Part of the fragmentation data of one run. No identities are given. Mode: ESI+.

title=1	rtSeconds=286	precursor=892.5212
892.521:1.00;745.452:0.16;746.447:0.05;383.217:0.02;320.152:0.01
$$$$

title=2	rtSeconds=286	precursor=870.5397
325.199:1.00;320.147:1.00;438.288:0.87;86.056:0.29;439.294:0.25
321.151:0.22;155.051:0.20;326.204:0.19;551.375:0.16;297.201:0.10
433.234:0.10;223.087:0.07;195.065:0.04;87.062:0.04;410.295:0.04
70.023:0.04;327.206:0.03
$$$$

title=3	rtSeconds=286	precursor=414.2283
414.229:1.00;396.217:0.37;397.221:0.14;119.051:0.09;329.158:0.04
98.936:0.04;373.213:0.03;129.074:0.03;259.039:0.03;182.925:0.03
371.041:0.03;252.946:0.03;357.136:0.03;163.082:0.03;133.033:0.03
330.161:0.03;262.964:0.02
$$$$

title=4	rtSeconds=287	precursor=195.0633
138.034:1.00;195.064:0.27;110.035:0.23;123.008:0.15;83.019:0.09
109.003:0.07;139.037:0.05;111.019:0.04;150.940:0.03;154.046:0.03
98.022:0.02;69.001:0.02;132.924:0.02;124.078:0.02;70.021:0.02
$$$$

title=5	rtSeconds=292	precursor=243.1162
98.937:1.00;116.952:0.31;134.965:0.22;154.045:0.10;120.046:0.09
152.978:0.09;124.053:0.06;243.115:0.05;157.983:0.04;70.021:0.04
172.087:0.03;95.047:0.03;98.021:0.03;100.944:0.03
$$$$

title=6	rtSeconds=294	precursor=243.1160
98.937:1.00;116.951:0.53;134.965:0.21;154.043:0.10;152.979:0.07
152.031:0.06;120.047:0.06;157.984:0.04;124.056:0.04;110.034:0.04
80.905:0.04;102.929:0.03
$$$$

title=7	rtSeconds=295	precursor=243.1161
98.938:1.00;116.951:0.40;134.964:0.19;120.046:0.13;152.976:0.08
98.024:0.07;124.053:0.07;110.033:0.06;154.046:0.05;103.015:0.04
99.941:0.04;172.086:0.03;70.020:0.03
$$$$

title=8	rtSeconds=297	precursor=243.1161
98.937:1.00;116.951:0.55;134.963:0.25;120.048:0.16;152.977:0.15
154.045:0.09;98.022:0.09;84.042:0.05;102.930:0.05;70.022:0.05
120.943:0.04;243.116:0.04;172.085:0.04;117.954:0.04;148.057:0.03
153.035:0.03
$$$$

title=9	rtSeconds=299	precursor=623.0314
540.003:1.00;623.032:0.77;477.983:0.42;558.015:0.34;393.962:0.27
475.990:0.26;455.981:0.22;415.963:0.17;413.970:0.16;331.940:0.15
541.006:0.09;289.927:0.08;351.949:0.08;269.921:0.07;457.979:0.06
287.931:0.06;290.911:0.06;329.945:0.06;333.937:0.06;274.915:0.05
353.944:0.05;125.958:0.05;373.955:0.05;291.926:0.04;352.933:0.04
311.934:0.04;478.977:0.04;349.956:0.04
$$$$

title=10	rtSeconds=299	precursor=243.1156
98.937:1.00;116.951:0.34;134.964:0.29;120.047:0.16;154.042:0.14
124.051:0.06;117.952:0.04;152.979:0.04
$$$$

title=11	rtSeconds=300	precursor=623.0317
540.003:1.00;623.031:0.70;477.985:0.39;558.014:0.32;393.963:0.25
475.989:0.22;455.982:0.21;413.968:0.15;415.964:0.13;331.941:0.12
289.927:0.09;541.005:0.09;351.950:0.08;457.977:0.06;287.931:0.05
333.938:0.05;269.919:0.05;290.911:0.05;353.943:0.04;373.954:0.04
391.964:0.04;395.959:0.04;245.917:0.04;125.959:0.04;267.924:0.04
274.914:0.04;478.983:0.04;309.935:0.04
$$$$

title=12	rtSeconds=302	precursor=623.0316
540.003:1.00;623.031:0.74;477.985:0.38;558.014:0.30;393.962:0.28
475.989:0.24;455.982:0.20;331.942:0.16;413.968:0.14;415.965:0.13
351.950:0.09;541.006:0.08;289.928:0.08;457.977:0.08;290.913:0.07
287.931:0.06;333.937:0.05;373.953:0.05;125.958:0.05;478.978:0.05
311.935:0.04;269.919:0.04;353.946:0.04;291.922:0.04;292.907:0.04
329.945:0.04;349.953:0.04;247.912:0.04
$$$$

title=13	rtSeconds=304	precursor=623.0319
540.002:1.00;623.031:0.75;477.984:0.38;558.015:0.34;475.988:0.24
393.962:0.24;455.981:0.22;415.964:0.15;413.969:0.15;331.942:0.12
541.005:0.10;351.948:0.09;289.928:0.07;457.977:0.07;353.945:0.06
269.920:0.06;287.932:0.05;290.912:0.05;373.952:0.05;329.947:0.04
395.959:0.04;333.936:0.04;478.982:0.04;274.916:0.04;125.958:0.04
349.951:0.03;559.019:0.03;245.918:0.03
$$$$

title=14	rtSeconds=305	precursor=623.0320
540.003:1.00;623.032:0.69;477.984:0.38;558.014:0.31;475.988:0.24
393.962:0.23;455.982:0.22;413.969:0.18;415.966:0.14;331.942:0.13
351.948:0.10;289.927:0.09;541.007:0.08;457.978:0.07;287.930:0.06
373.952:0.05;353.942:0.05;290.912:0.05;329.945:0.05;333.935:0.05
291.922:0.05;395.958:0.05;274.915:0.04;269.922:0.04;559.013:0.04
352.933:0.04;247.914:0.04;248.961:0.04
$$$$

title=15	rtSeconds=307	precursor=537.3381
537.338:1.00;371.148:0.08;222.946:0.05;195.064:0.05;307.095:0.05
363.165:0.04;497.276:0.04;251.029:0.04;306.930:0.03;465.267:0.03
467.205:0.02
$$$$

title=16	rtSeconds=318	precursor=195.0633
138.035:1.00;110.035:0.35;195.063:0.26;123.009:0.24;83.019:0.11
154.044:0.05;109.003:0.05;139.037:0.05;70.022:0.04;98.021:0.03
150.940:0.03
$$$$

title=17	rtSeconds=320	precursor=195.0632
138.035:1.00;110.035:0.26;195.063:0.22;123.009:0.14;83.019:0.10
109.003:0.06;70.020:0.05;139.037:0.04;69.000:0.03;111.019:0.03
98.022:0.03;154.043:0.03
$$$$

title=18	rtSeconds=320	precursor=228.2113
228.211:1.00;88.035:0.18;102.053:0.15;83.047:0.05
$$$$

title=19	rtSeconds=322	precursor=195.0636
138.035:1.00;110.035:0.26;195.063:0.23;123.009:0.19;83.018:0.11
109.004:0.05;69.000:0.03;111.019:0.03;139.040:0.03;154.043:0.03
98.021:0.03;124.077:0.02
$$$$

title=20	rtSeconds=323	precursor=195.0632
138.034:1.00;110.035:0.29;195.063:0.28;123.009:0.22;83.019:0.10
154.044:0.04;109.004:0.04;70.020:0.03;139.036:0.03;98.022:0.03
111.019:0.02
$$$$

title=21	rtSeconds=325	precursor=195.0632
138.035:1.00;195.064:0.26;110.035:0.22;123.009:0.18;83.020:0.12
139.037:0.06;109.004:0.06;154.042:0.06;70.021:0.04;98.022:0.04
72.037:0.03;81.003:0.02
$$$$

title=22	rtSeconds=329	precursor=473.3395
473.339:1.00;251.029:0.25;307.093:0.22;363.164:0.11;128.920:0.04
104.957:0.03;308.102:0.03
$$$$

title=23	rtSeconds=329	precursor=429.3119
429.312:1.00;104.955:0.19;186.968:0.12;182.929:0.08;264.934:0.07
262.962:0.07;261.113:0.06;324.311:0.04;345.226:0.03
$$$$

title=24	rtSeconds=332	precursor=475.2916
251.029:1.00;473.339:0.84;307.095:0.68;363.160:0.50;308.098:0.17
252.029:0.16;364.163:0.15;104.955:0.06;147.090:0.04;172.952:0.04
80.906:0.03;186.966:0.03;309.101:0.03
$$$$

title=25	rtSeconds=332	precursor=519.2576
519.257:1.00;517.368:0.22;128.921:0.02;228.958:0.01;104.956:0.01
363.165:0.01
$$$$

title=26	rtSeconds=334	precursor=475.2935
251.028:1.00;307.094:0.95;363.161:0.54;308.097:0.17;252.032:0.17
364.164:0.17;473.346:0.15;104.954:0.06;186.970:0.04;309.103:0.03
325.110:0.03;172.954:0.03;80.907:0.02;273.937:0.02;323.147:0.02
$$$$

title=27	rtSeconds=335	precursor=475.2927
251.028:1.00;307.095:0.91;363.161:0.51;308.097:0.26;252.030:0.17
473.339:0.15;364.164:0.13;104.957:0.06;147.086:0.04;228.962:0.04
186.970:0.04;269.038:0.03;419.228:0.03;174.989:0.03;309.111:0.02
$$$$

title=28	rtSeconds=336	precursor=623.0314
540.004:1.00;623.032:0.69;477.985:0.36;558.015:0.32;393.961:0.27
475.988:0.23;455.981:0.22;413.970:0.17;415.965:0.13;331.942:0.12
351.947:0.10;541.007:0.09;289.928:0.07;457.977:0.06;353.944:0.06
269.921:0.06;373.956:0.06;287.931:0.06;125.958:0.06;329.946:0.05
333.937:0.05;290.913:0.04;349.954:0.04;559.017:0.04;395.958:0.04
391.967:0.04;292.909:0.04;228.961:0.04
$$$$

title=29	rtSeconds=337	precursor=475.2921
251.028:1.00;307.095:0.80;363.161:0.64;308.098:0.17;252.032:0.16
364.166:0.16;147.087:0.03;419.226:0.03;365.168:0.03;174.989:0.02
$$$$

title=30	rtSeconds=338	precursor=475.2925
251.029:1.00;307.095:0.79;363.161:0.59;364.164:0.16;252.032:0.16
308.099:0.16;419.225:0.04;269.041:0.03;147.086:0.03
$$$$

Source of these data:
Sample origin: Paenibacillus
Instrument: impact HD
Preparation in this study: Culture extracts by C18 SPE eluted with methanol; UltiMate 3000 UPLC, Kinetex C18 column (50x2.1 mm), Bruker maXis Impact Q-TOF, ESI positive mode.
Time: 96 h
Material: bacterial culture extract
Medium: BHI
Treatment: coffee extract
Project: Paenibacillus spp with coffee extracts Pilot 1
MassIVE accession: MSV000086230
